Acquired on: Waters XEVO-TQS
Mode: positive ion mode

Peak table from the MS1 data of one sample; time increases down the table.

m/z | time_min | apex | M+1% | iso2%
694.756 | 0.15 | 2.5e7 | - | -
694.820 | 0.15 | 2.4e7 | - | -
686.499 | 0.15 | 2.2e7 | - | -
585.173 | 0.19 | 2.4e7 | - | -
832.498 | 0.23 | 2.2e7 | - | -
832.434 | 0.34 | 2.3e7 | - | -
833.714 | 0.34 | 2.2e7 | - | -
834.098 | 0.36 | 2.5e7 | - | -
834.034 | 0.38 | 2.4e7 | - | -
833.906 | 0.42 | 2.5e7 | - | -
327.394 | 0.46 | 2.4e7 | - | -
487.749 | 0.50 | 2.3e7 | - | -
833.778 | 0.51 | 2.4e7 | - | -
832.498 | 0.53 | 2.5e7 | - | -
694.756 | 0.53 | 2.4e7 | - | -
240.074 | 0.55 | 2.4e7 | - | -
833.842 | 0.55 | 2.4e7 | - | -
686.499 | 0.63 | 2.5e7 | - | -
715.302 | 0.67 | 2.4e7 | - | -
833.202 | 0.69 | 2.5e7 | - | -
240.394 | 0.69 | 2.4e7 | - | -
240.010 | 0.70 | 2.2e7 | - | -
833.842 | 0.74 | 2.4e7 | - | -
832.498 | 0.76 | 2.3e7 | - | -
833.906 | 0.82 | 2.5e7 | - | -
833.970 | 0.84 | 2.4e7 | - | -
757.483 | 0.88 | 2.5e7 | - | -
832.370 | 0.88 | 2.2e7 | - | -
535.629 | 0.95 | 2.5e7 | - | -
715.302 | 1.03 | 2.5e7 | - | -
734.376 | 1.07 | 2.5e7 | - | -
585.109 | 1.09 | 2.4e7 | - | -
833.906 | 1.10 | 2.5e7 | - | -
832.498 | 1.10 | 2.2e7 | - | -
240.394 | 1.12 | 2.5e7 | - | -
536.269 | 1.12 | 2.3e7 | - | -
833.202 | 1.14 | 2.4e7 | - | -
712.550 | 1.14 | 2.4e7 | - | -
694.692 | 1.16 | 2.5e7 | - | -
694.628 | 1.16 | 2.4e7 | - | -
834.034 | 1.16 | 2.4e7 | - | -
240.458 | 1.18 | 2.4e7 | - | -
834.098 | 1.18 | 2.4e7 | - | -
694.820 | 1.22 | 2.3e7 | - | -
388.464 | 1.26 | 1.9e7 | - | -
240.010 | 1.28 | 2.3e7 | - | -
239.818 | 1.28 | 1.9e7 | - | -
299.162 | 1.28 | 1.8e7 | - | -
327.394 | 1.29 | 2.3e7 | - | -
388.400 | 1.29 | 2.1e7 | - | -
362.730 | 1.29 | 2.0e7 | - | -
326.433 | 1.29 | 2.0e7 | - | -
388.016 | 1.29 | 1.9e7 | - | -
387.952 | 1.29 | 1.8e7 | - | -
112.863 | 1.29 | 1.7e7 | - | -
299.098 | 1.29 | 1.7e7 | - | -
388.272 | 1.31 | 2.1e7 | - | -
515.914 | 1.31 | 2.0e7 | - | -
326.241 | 1.31 | 1.8e7 | - | -
487.813 | 1.31 | 1.5e7 | - | -
388.528 | 1.33 | 2.1e7 | - | -
326.369 | 1.33 | 1.9e7 | - | -
299.034 | 1.33 | 1.8e7 | - | -
759.979 | 1.39 | 2.5e7 | - | -
759.851 | 1.41 | 2.5e7 | - | -
388.400 | 1.50 | 2.5e7 | - | -
346.342 | 1.50 | 2.5e7 | - | -
388.144 | 1.50 | 2.4e7 | - | -
346.470 | 1.50 | 2.3e7 | - | -
346.086 | 1.50 | 2.3e7 | - | -
388.528 | 1.50 | 2.2e7 | - | -
387.952 | 1.50 | 2.2e7 | - | -
346.278 | 1.50 | 2.2e7 | - | -
346.150 | 1.50 | 2.1e7 | - | -
346.406 | 1.50 | 2.1e7 | - | -
268.370 | 1.50 | 2.0e7 | - | -
268.242 | 1.50 | 2.0e7 | - | -
387.888 | 1.50 | 1.9e7 | - | -
388.592 | 1.50 | 1.9e7 | - | -
268.114 | 1.50 | 1.9e7 | - | -
388.208 | 1.52 | 2.5e7 | - | -
388.080 | 1.52 | 2.2e7 | - | -
326.433 | 1.52 | 2.2e7 | - | -
305.756 | 1.52 | 2.2e7 | - | -
239.754 | 1.52 | 2.1e7 | - | -
326.369 | 1.54 | 2.1e7 | - | -
455.102 | 1.56 | 2.5e7 | - | -
454.590 | 1.56 | 2.4e7 | - | -
454.910 | 1.56 | 2.4e7 | - | -
455.038 | 1.56 | 2.4e7 | - | -
455.230 | 1.56 | 2.1e7 | - | -
455.294 | 1.56 | 2.0e7 | - | -
454.846 | 1.58 | 2.3e7 | - | -
454.654 | 1.58 | 2.3e7 | - | -
454.782 | 1.58 | 2.2e7 | - | -
414.582 | 1.58 | 1.9e7 | - | -
228.678 | 1.71 | 2.3e7 | - | -
267.410 | 1.71 | 2.0e7 | - | -
408.693 | 1.71 | 1.7e7 | - | -
266.641 | 1.73 | 2.3e7 | - | -
